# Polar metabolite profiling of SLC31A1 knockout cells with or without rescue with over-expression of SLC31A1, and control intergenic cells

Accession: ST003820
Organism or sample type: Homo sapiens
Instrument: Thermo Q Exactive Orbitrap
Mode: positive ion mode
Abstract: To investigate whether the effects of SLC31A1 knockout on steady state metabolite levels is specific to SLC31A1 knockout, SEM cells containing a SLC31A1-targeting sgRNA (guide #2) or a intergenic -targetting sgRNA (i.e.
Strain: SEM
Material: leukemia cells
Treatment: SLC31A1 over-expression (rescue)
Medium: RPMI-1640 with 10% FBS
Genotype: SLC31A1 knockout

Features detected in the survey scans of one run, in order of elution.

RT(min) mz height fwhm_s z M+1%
18.23 328.866 3.8e5 11 - -
18.23 578.751 3.8e5 8 - -
18.23 518.812 3.3e5 8 - -
18.23 640.725 3.0e5 6 - -
18.23 480.792 2.9e5 8 - -
18.23 558.831 2.5e5 10 - -
18.23 536.759 2.2e5 6 - -
18.23 640.751 1.9e5 8 - -
18.26 428.796 2.7e6 10 - -
18.26 494.768 1.5e6 10 - -
18.26 96.928 1.4e6 6 - -
18.26 240.886 1.4e6 11 - -
18.26 243.981 9.3e5 26 - -
18.26 534.761 8.7e5 8 - -
18.26 450.804 6.8e5 10 - -
18.26 472.786 6.6e5 8 - -
18.26 550.735 5.9e5 8 - -
18.26 616.707 5.3e5 8 - -
18.26 430.794 5.2e5 10 - -
18.26 362.825 4.8e5 10 - -
18.26 284.876 4.2e5 11 - -
18.26 512.741 3.4e5 10 - -
18.26 468.790 3.3e5 8 - -
18.26 252.049 3.3e5 34 - -
18.26 251.054 3.2e5 34 - -
18.26 496.767 3.1e5 10 - -
18.26 198.923 3.0e5 26 - -
18.26 534.786 2.4e5 10 - -
18.26 556.768 2.2e5 8 - -
18.26 352.846 2.1e5 8 - -
18.26 656.699 2.0e5 6 - -
18.26 700.689 1.9e5 6 - -
18.26 242.884 1.9e5 11 - -
18.29 366.822 1.2e6 11 - -
18.29 510.742 1.1e6 10 - -
18.29 202.892 1.1e6 11 - -
18.29 80.954 7.2e5 18 - -
18.29 390.802 6.4e5 10 - -
18.29 488.760 4.5e5 10 - -
18.29 566.708 3.7e5 10 - -
18.29 446.768 3.6e5 10 - -
18.29 244.884 3.5e5 13 - -
18.29 428.821 3.3e5 10 - -
18.29 512.805 3.3e5 10 - -
18.29 160.907 3.1e5 16 - -
18.29 572.743 2.3e5 8 - -
18.29 574.805 2.2e5 10 - -
18.29 594.725 2.1e5 8 - -
18.29 678.707 2.0e5 6 - -
18.31 87.092 2.5e6 23 - -
18.31 404.778 2.1e6 11 - -
18.31 444.770 1.4e6 10 - -
18.31 406.776 6.2e5 10 - -
18.31 466.778 5.5e5 11 - -
18.31 344.840 3.6e5 11 - -
18.31 256.860 3.6e5 11 - -
18.31 632.681 3.4e5 8 - -
18.31 528.715 3.3e5 10 - -
18.31 164.898 3.2e5 18 - -
18.31 550.760 2.6e5 11 - -
18.31 368.820 2.4e5 8 - -
18.34 382.796 1.1e6 13 - -
18.34 526.716 9.5e5 10 - -
18.34 460.744 9.2e5 11 - -
18.34 542.690 5.5e5 11 - -
18.34 482.752 4.4e5 13 - -
18.34 422.750 4.3e5 15 - -
18.34 504.734 4.3e5 10 - -
18.34 528.779 3.3e5 10 - -
18.34 462.743 2.7e5 15 - -
18.34 648.654 2.4e5 10 - -
18.34 590.779 2.3e5 10 - -
18.34 302.809 2.2e5 13 - -
18.34 566.734 2.0e5 10 - -
18.34 544.688 2.0e5 13 - -
18.34 79.990 1.9e5 24 - -
18.34 688.673 1.8e5 8 - -
18.37 420.752 1.2e6 13 - -
18.37 218.866 9.4e5 13 - -
18.37 260.858 6.4e5 13 - -
18.37 360.814 3.5e5 11 - -
18.37 444.795 3.1e5 13 - -
18.37 544.753 3.1e5 10 - -
18.37 384.794 3.0e5 13 - -
18.37 520.709 2.7e5 15 - -
18.37 460.770 2.3e5 13 - -
18.37 582.708 1.9e5 10 - -
18.39 96.928 2.3e6 8 - -
18.39 314.787 1.7e6 13 - -
18.39 354.780 1.7e6 13 - -
18.39 398.770 7.2e5 13 - -
18.39 316.785 6.5e5 13 - -
18.39 436.726 5.4e5 16 - -
18.39 356.778 5.3e5 13 - -
18.39 180.871 5.2e5 15 - -
18.39 370.754 3.8e5 15 - -
18.39 476.719 3.4e5 19 - -
18.39 376.788 3.1e5 11 - -
18.39 558.664 2.8e5 16 - -
18.39 438.724 2.8e5 11 - -
18.39 498.726 2.7e5 15 - -
18.39 400.768 2.4e5 15 - -
18.39 560.726 2.4e5 13 - -
18.39 372.752 2.3e5 6 - -
18.39 278.830 2.2e5 13 - -
18.39 414.744 2.1e5 15 - -
18.42 232.842 1.1e6 15 - -
18.42 276.832 5.8e5 16 - -
18.42 234.840 3.4e5 15 - -
18.42 277.095 3.0e5 39 - -
18.42 266.152 3.0e5 44 - -
18.42 138.919 2.8e5 18 - -
18.42 176.883 2.3e5 16 - -
18.42 232.040 1.9e5 31 - -
18.50 113.107 2.0e6 40 - -
18.50 83.060 1.2e6 10 - -
18.50 172.919 2.1e5 18 - -
18.53 129.139 2.6e6 25 - -
18.53 210.089 6.0e5 41 - -
18.61 72.081 2.4e6 18 - -
18.72 89.107 2.3e6 15 - -
18.72 132.102 2.2e6 7 - -
18.75 428.797 2.1e5 16 - -
18.80 111.092 1.4e6 28 - -
18.83 372.830 3.5e5 15 - -
18.83 412.823 2.9e5 13 - -
18.83 478.795 1.8e5 16 - -
18.86 136.062 2.2e6 66 - -
18.86 290.884 8.1e5 23 - -
18.86 250.892 7.5e5 25 - -
18.86 356.856 3.8e5 21 - -
18.86 396.849 3.4e5 21 - -
18.86 462.820 1.9e5 25 - -
18.89 143.040 9.8e5 33 - -
19.00 89.107 2.8e6 54 - -
19.00 234.918 1.1e6 12 - -
19.00 274.910 1.1e6 12 - -
19.00 168.946 9.0e5 7 - -
19.00 208.939 2.5e5 12 - -
19.02 340.882 4.3e5 12 - -
19.02 380.875 3.4e5 12 - -
19.02 446.846 2.2e5 10 - -
19.08 144.982 9.6e5 64 - -
19.22 132.102 3.0e6 30 - -
19.22 88.076 1.4e6 108 - -
19.33 343.145 3.3e5 33 - -
19.41 72.081 3.1e6 12 - -
19.46 111.092 1.4e6 7 - -
